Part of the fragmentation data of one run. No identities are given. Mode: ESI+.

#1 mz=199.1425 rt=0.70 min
ProductMz  Abund
---------------------
100.054    103
100.075    999
116.971    54
125.003    59
146.960    113
153.953    76
163.083    49
171.988    76
174.966    124
199.143    57

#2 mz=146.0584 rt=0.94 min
ProductMz  Abund
---------------------
84.956     68
87.021     46
100.111    140
116.960    74
118.062    66
120.975    71
123.956    77
128.051    274
133.031    88
146.058    999

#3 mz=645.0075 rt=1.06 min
ProductMz  Abund
---------------------
286.985    255
345.372    176
352.928    186
365.108    245
425.976    186
430.956    225
440.980    245
445.960    235
461.439    470
473.184    235
491.097    186
495.318    323
540.867    186
555.776    215
580.594    323
627.379    284
645.012    999

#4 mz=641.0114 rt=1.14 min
ProductMz  Abund
---------------------
134.924    320
161.093    253
206.967    333
331.217    306
384.831    346
440.258    346
485.330    293
486.187    306
504.391    280
523.261    253
535.241    426
556.798    346
602.012    226
614.870    440
621.243    320
641.008    999

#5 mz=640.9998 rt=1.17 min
ProductMz  Abund
---------------------
247.939    447
324.792    552
331.207    683
331.959    605
375.007    657
398.961    579
407.076    447
422.961    473
457.981    605
466.742    552
490.105    552
560.724    841
577.953    447
588.833    999
596.904    447
602.037    868
628.907    552
637.996    579

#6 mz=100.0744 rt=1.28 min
ProductMz  Abund
---------------------
83.077     125
100.075    999

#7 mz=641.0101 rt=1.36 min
ProductMz  Abund
---------------------
164.958    174
288.937    147
301.993    174
317.979    257
329.961    339
346.862    174
400.226    174
412.784    192
454.889    266
460.960    220
499.992    147
518.006    192
530.716    220
558.831    367
568.949    165
582.018    156
583.024    183
602.021    330
605.827    202
617.154    302
628.941    183
641.010    999

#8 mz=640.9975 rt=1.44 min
ProductMz  Abund
---------------------
293.035    250
337.201    484
395.830    359
461.193    265
497.517    281
550.885    437
560.322    624
582.971    265
601.981    406
602.015    328
640.993    999

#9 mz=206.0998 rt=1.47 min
ProductMz  Abund
---------------------
115.053    147
118.063    167
130.062    70
131.975    75
132.077    77
135.939    46
142.063    44
143.071    258
144.077    73
146.060    286
148.057    35
151.040    57
159.098    81
163.940    73
188.068    999
188.135    37

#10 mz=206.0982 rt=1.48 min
ProductMz  Abund
---------------------
118.064    188
119.068    59
143.073    52
144.077    88
146.061    332
147.068    23
159.092    141
160.068    33
170.063    43
177.013    21
188.070    999
188.178    31
189.069    77
196.964    36
199.994    25

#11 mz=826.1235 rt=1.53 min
ProductMz  Abund
---------------------
146.058    76
188.070    172
189.076    135
205.092    322
228.910    65
393.989    73
435.336    65
436.117    119
455.993    59
506.911    68
518.009    65
526.941    59
540.007    76
543.348    65
558.036    68
560.954    59
570.168    79
593.972    73
600.924    85
611.084    107
621.980    127
622.027    999
623.032    164
643.976    68
644.981    65
651.557    59
747.012    59
801.792    65

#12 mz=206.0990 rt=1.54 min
ProductMz  Abund
---------------------
115.056    43
118.062    72
130.061    23
131.076    29
132.079    70
141.060    21
143.072    53
144.080    140
146.058    438
147.065    53
159.090    92
170.059    101
188.069    999
189.072    180
190.074    27

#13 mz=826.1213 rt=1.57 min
ProductMz  Abund
---------------------
145.084    58
146.062    71
188.067    111
205.100    330
206.103    58
225.031    47
225.996    54
234.978    66
264.931    49
285.128    71
292.900    71
330.031    69
348.918    64
395.968    56
397.025    58
416.945    58
476.103    62
540.014    84
579.760    49
587.162    49
622.027    999
623.037    107
643.253    60
643.962    51
658.929    71
717.968    56
740.921    69
758.656    54

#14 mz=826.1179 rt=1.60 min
ProductMz  Abund
---------------------
185.016    69
188.074    171
205.098    140
206.105    79
267.938    47
279.061    58
329.809    53
331.949    155
356.952    55
394.151    42
406.992    61
414.968    74
459.825    42
519.993    61
540.000    63
550.972    63
602.023    105
621.982    134
622.028    999
623.026    155
624.031    111
645.011    45
649.575    69
661.048    53
748.958    50
796.050    74
809.225    63
812.454    108

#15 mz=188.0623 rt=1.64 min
ProductMz  Abund
---------------------
90.946     163
97.989     184
116.058    177
118.063    184
121.966    177
126.972    220
144.079    298
145.082    163
145.954    142
146.024    170
146.060    999
147.061    149
153.945    198
159.971    220
162.001    120
166.975    163
170.057    156
179.129    142
181.938    149

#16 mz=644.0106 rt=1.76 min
ProductMz  Abund
---------------------
195.030    37
203.016    42
267.973    31
288.931    40
368.793    44
378.983    27
461.198    32
462.159    27
484.760    42
485.034    47
501.768    42
538.913    40
539.999    26
542.047    37
543.756    26
561.007    42
582.041    36
583.958    26
587.846    32
602.019    68
605.829    45
617.952    45
640.948    61
641.009    139
644.012    999

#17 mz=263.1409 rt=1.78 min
ProductMz  Abund
---------------------
128.070    43
153.062    45
176.971    43
184.886    47
185.004    41
206.054    60
213.012    41
216.046    66
238.943    31
239.047    52
255.976    52
257.038    39
261.130    999

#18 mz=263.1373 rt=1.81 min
ProductMz  Abund
---------------------
139.049    36
145.004    52
158.922    49
175.149    41
217.109    41
240.909    44
244.168    52
253.029    40
257.028    32
261.131    999

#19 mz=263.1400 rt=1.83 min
ProductMz  Abund
---------------------
84.958     72
86.061     61
165.053    66
182.987    47
213.851    49
261.084    35
261.128    999

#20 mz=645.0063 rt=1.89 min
ProductMz  Abund
---------------------
151.074    612
291.084    591
297.178    347
320.201    489
334.160    571
341.852    652
344.051    469
349.125    510
411.797    550
434.246    571
447.492    489
493.996    387
508.918    856
512.992    408
521.435    510
530.130    999
542.778    387
583.030    612
588.701    652
622.046    469
622.962    428
641.503    693
642.506    428
643.250    673

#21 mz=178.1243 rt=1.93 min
ProductMz  Abund
---------------------
91.053     153
119.050    426
120.049    52
131.911    62
154.963    68
167.012    91
178.122    999

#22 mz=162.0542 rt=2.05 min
ProductMz  Abund
---------------------
91.052     64
116.049    125
116.069    50
117.063    45
117.981    69
131.974    50
137.056    56
143.075    66
144.044    138
144.082    103
146.057    50
162.053    999

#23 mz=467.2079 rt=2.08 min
ProductMz  Abund
---------------------
93.067     56
97.065     51
162.051    63
174.024    51
189.047    60
193.067    60
202.024    58
228.202    65
231.134    58
245.944    79
251.113    53
262.072    100
263.082    51
273.013    67
282.030    58
305.149    209
306.155    58
341.054    65
369.075    51
374.161    58
398.489    67
407.251    56
420.450    65
423.277    60
423.892    81
464.961    72
465.210    58
467.210    999

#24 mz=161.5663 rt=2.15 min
ProductMz  Abund
---------------------
77.060     139
100.989    289
117.040    208
124.041    191
124.995    179
126.043    970
128.040    352
130.046    208
138.981    127
139.052    999
139.980    121
145.016    133
148.054    433
150.029    173
159.006    173

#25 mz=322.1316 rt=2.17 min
ProductMz  Abund
---------------------
169.049    26
221.030    22
232.779    23
261.133    25
262.131    110
292.117    21
315.080    24
315.341    26
319.130    45
320.139    999
322.131    27

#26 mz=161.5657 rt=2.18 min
ProductMz  Abund
---------------------
113.036    401
118.056    191
119.002    197
120.082    171
126.043    657
137.082    125
138.023    230
139.051    999
139.982    164
148.055    381

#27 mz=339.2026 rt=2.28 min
ProductMz  Abund
---------------------
97.076     83
114.104    77
123.045    64
167.067    97
179.971    66
180.032    53
189.047    72
194.057    55
209.082    89
225.108    44
233.155    44
234.132    69
263.023    75
278.961    75
280.150    147
294.070    55
297.170    94
300.975    75
303.116    44
305.104    72
319.048    108
320.213    94
322.066    61
322.214    83
331.214    58
339.205    999

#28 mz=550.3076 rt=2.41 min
ProductMz  Abund
---------------------
89.057     84
133.079    161
155.073    56
163.030    54
177.110    63
181.087    103
207.066    103
230.937    54
243.125    59
270.945    105
287.131    77
289.089    61
312.963    65
324.115    68
371.227    999
372.224    56
393.217    110
393.255    59
434.433    108
437.238    94
438.239    82
463.541    68
465.066    63
481.208    80
535.281    54
547.170    129
548.052    68
550.312    550

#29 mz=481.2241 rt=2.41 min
ProductMz  Abund
---------------------
127.016    77
266.908    53
292.958    60
310.915    51
314.984    46
329.207    99
329.883    60
346.866    91
349.188    166
350.182    58
357.052    72
361.891    53
363.220    99
365.214    55
366.179    65
393.191    55
438.807    55
444.897    91
461.216    55
463.159    96
479.219    46
481.225    999

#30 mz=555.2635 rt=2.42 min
ProductMz  Abund
---------------------
121.100    17
133.087    17
136.071    22
201.054    19
215.132    20
236.011    22
238.923    22
355.148    23
391.161    23
393.206    88
394.210    31
399.180    20
403.836    20
409.325    20
460.322    22
474.387    17
492.931    24
497.580    18
498.827    35
499.023    46
504.864    19
506.695    19
535.311    18
536.320    31
547.830    28
553.063    22
553.189    168
555.266    999

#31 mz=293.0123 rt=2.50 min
ProductMz  Abund
---------------------
121.068    54
127.014    76
156.012    105
203.066    63
207.078    82
230.111    63
231.110    111
253.164    57
255.984    73
272.914    95
291.120    70
291.271    63
293.012    999

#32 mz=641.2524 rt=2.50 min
ProductMz  Abund
---------------------
89.060     117
133.085    173
156.010    140
177.109    37
271.029    98
327.195    32
371.227    999
372.233    124
373.232    25

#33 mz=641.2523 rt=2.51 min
ProductMz  Abund
---------------------
89.059     193
133.085    259
134.084    31
156.010    76
177.112    103
221.137    49
271.030    108
272.028    22
371.227    999
372.232    154
373.230    27

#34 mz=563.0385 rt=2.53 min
ProductMz  Abund
---------------------
129.056    45
156.015    41
224.986    35
234.046    33
271.044    40
292.821    46
293.014    999
294.020    132
295.015    64
302.063    38
311.023    96
314.994    31
324.081    46
329.999    38
345.067    46
358.387    49
363.010    31
375.858    29
397.094    40
426.704    38
452.105    29
469.119    63
481.262    147
482.281    114
485.087    32
489.031    42
501.996    37
511.464    41

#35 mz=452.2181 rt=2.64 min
ProductMz  Abund
---------------------
393.209    444
394.211    111
452.219    999

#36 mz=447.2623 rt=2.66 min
ProductMz  Abund
---------------------
87.043     52
89.059     288
102.093    27
103.038    415
104.043    30
131.068    72
133.085    316
134.088    51
147.067    104
175.095    46
177.113    185
191.089    109
221.135    42
235.115    63
239.150    33
279.144    55
323.165    29
327.203    29
383.219    29
385.206    29
386.205    29
393.209    215
411.224    60
429.163    32
429.232    999
430.236    307
431.245    66
447.260    106

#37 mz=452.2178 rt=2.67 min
ProductMz  Abund
---------------------
115.055    31
136.071    32
144.065    28
207.055    28
211.005    29
226.056    21
238.111    30
247.166    26
249.104    24
255.013    23
285.947    29
292.205    25
295.163    32
298.014    24
302.129    24
364.112    25
378.217    31
385.036    32
393.208    652
394.131    36
394.204    35
395.219    21
401.897    22
404.830    26
408.136    22
450.218    34
450.276    32
452.219    999

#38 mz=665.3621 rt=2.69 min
ProductMz  Abund
---------------------
84.043     64
89.059     66
90.063     60
133.086    181
144.064    55
177.110    146
204.087    95
215.118    60
223.151    62
291.034    82
297.131    110
350.172    55
358.189    62
382.085    62
455.993    57
456.188    55
460.289    57
503.304    999
504.312    254
542.065    60
569.242    77
569.316    900
570.309    62
571.336    93
600.450    62
602.053    64
622.001    68
646.165    64

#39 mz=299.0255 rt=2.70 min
ProductMz  Abund
---------------------
83.085     85
108.033    73
116.028    124
120.043    220
121.095    85
132.099    93
136.034    113
137.042    65
148.050    356
180.909    54
184.003    590
184.028    119
217.939    51
218.046    76
230.924    56
231.059    56
247.045    54
252.037    59
263.190    59
270.066    59
276.978    54
281.152    79
290.024    99
293.029    48
297.128    45
299.023    999

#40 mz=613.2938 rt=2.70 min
ProductMz  Abund
---------------------
159.074    423
198.060    557
228.097    403
229.037    500
233.064    423
275.173    500
292.156    500
318.044    423
331.204    653
332.845    749
334.169    864
339.913    692
359.123    730
390.156    557
405.910    461
427.235    672
438.234    461
440.104    557
453.208    519
460.066    596
481.191    538
481.258    999
505.219    461
551.942    576
553.276    442
555.095    653
566.224    519
611.239    807

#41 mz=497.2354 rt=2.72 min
ProductMz  Abund
---------------------
233.071    14
306.182    11
494.279    14
495.240    501
497.236    999

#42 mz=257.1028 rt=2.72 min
ProductMz  Abund
---------------------
84.958     87
89.061     94
116.987    111
138.038    205
139.033    153
147.018    114
147.037    548
148.040    125
155.045    128
160.046    104
160.990    142
176.956    90
177.038    111
182.056    281
183.082    118
194.996    87
201.016    90
203.079    101
204.065    156
205.016    278
218.097    97
219.115    97
226.083    118
229.069    111
233.928    121
248.051    111
249.043    139
257.105    999

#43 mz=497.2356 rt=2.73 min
ProductMz  Abund
---------------------
437.236    140
495.241    999
497.236    297

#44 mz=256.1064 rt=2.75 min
ProductMz  Abund
---------------------
116.110    83
117.034    50
126.043    69
133.083    83
147.035    133
151.022    72
152.058    105
161.061    225
168.048    80
183.074    94
183.116    80
190.040    58
199.092    114
205.093    61
212.099    69
218.092    69
223.087    55
225.078    64
233.075    83
239.145    136
251.076    67
256.107    999

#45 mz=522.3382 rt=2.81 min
ProductMz  Abund
---------------------
87.043     27
89.059     406
90.063     25
133.085    469
134.089    30
177.111    215
178.115    20
221.137    67
265.165    38
309.193    30
415.255    21
459.281    34
503.307    999
504.310    216
505.311    57
520.332    946
522.337    55

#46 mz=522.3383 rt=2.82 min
ProductMz  Abund
---------------------
87.043     32
89.059     370
131.070    23
133.085    450
134.088    21
177.111    226
221.137    69
265.164    50
309.190    23
459.281    24
503.306    999
504.308    201
505.313    46
520.332    862
522.338    59

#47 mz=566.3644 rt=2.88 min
ProductMz  Abund
---------------------
87.043     30
89.059     320
133.085    350
134.089    21
177.112    145
221.138    43
265.163    26
309.188    23
547.332    631
548.335    170
549.338    36
564.359    999
566.367    63

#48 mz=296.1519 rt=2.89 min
ProductMz  Abund
---------------------
94.027     33
107.048    36
119.018    31
129.051    45
149.060    34
155.067    44
163.022    41
175.035    45
175.053    68
175.077    34
177.116    38
193.060    78
206.115    107
219.079    34
223.144    33
234.062    36
236.062    37
250.022    51
251.078    44
251.113    42
253.080    42
253.109    45
263.107    33
271.128    51
277.189    36
294.142    270
294.216    133
296.152    999

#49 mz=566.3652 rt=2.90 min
ProductMz  Abund
---------------------
87.044     21
89.059     287
133.085    316
177.112    134
221.137    51
547.333    677
548.335    168
549.338    40
564.359    999
566.364    68

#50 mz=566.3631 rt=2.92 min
ProductMz  Abund
---------------------
87.043     27
89.059     298
131.069    28
133.085    310
134.089    32
177.111    131
221.137    40
265.163    21
353.220    22
547.333    682
548.338    181
549.335    34
564.358    999
566.367    81

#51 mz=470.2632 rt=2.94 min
ProductMz  Abund
---------------------
89.059     94
137.051    98
147.043    310
177.052    66
177.126    55
180.010    60
196.078    64
211.098    57
231.112    83
236.125    251
239.110    74
279.016    55
306.208    72
307.199    138
308.137    60
308.207    60
323.090    53
324.231    264
389.159    98
396.307    62
451.203    77
453.254    106
456.222    62
467.202    57
467.686    68
468.193    127
468.688    55
470.265    999

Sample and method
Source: Homo sapiens
Instrument: maXis
Study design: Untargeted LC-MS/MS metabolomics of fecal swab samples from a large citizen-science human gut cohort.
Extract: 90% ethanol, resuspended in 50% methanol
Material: feces
Data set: AmericanGut3K dataset
Keywords: Fecal
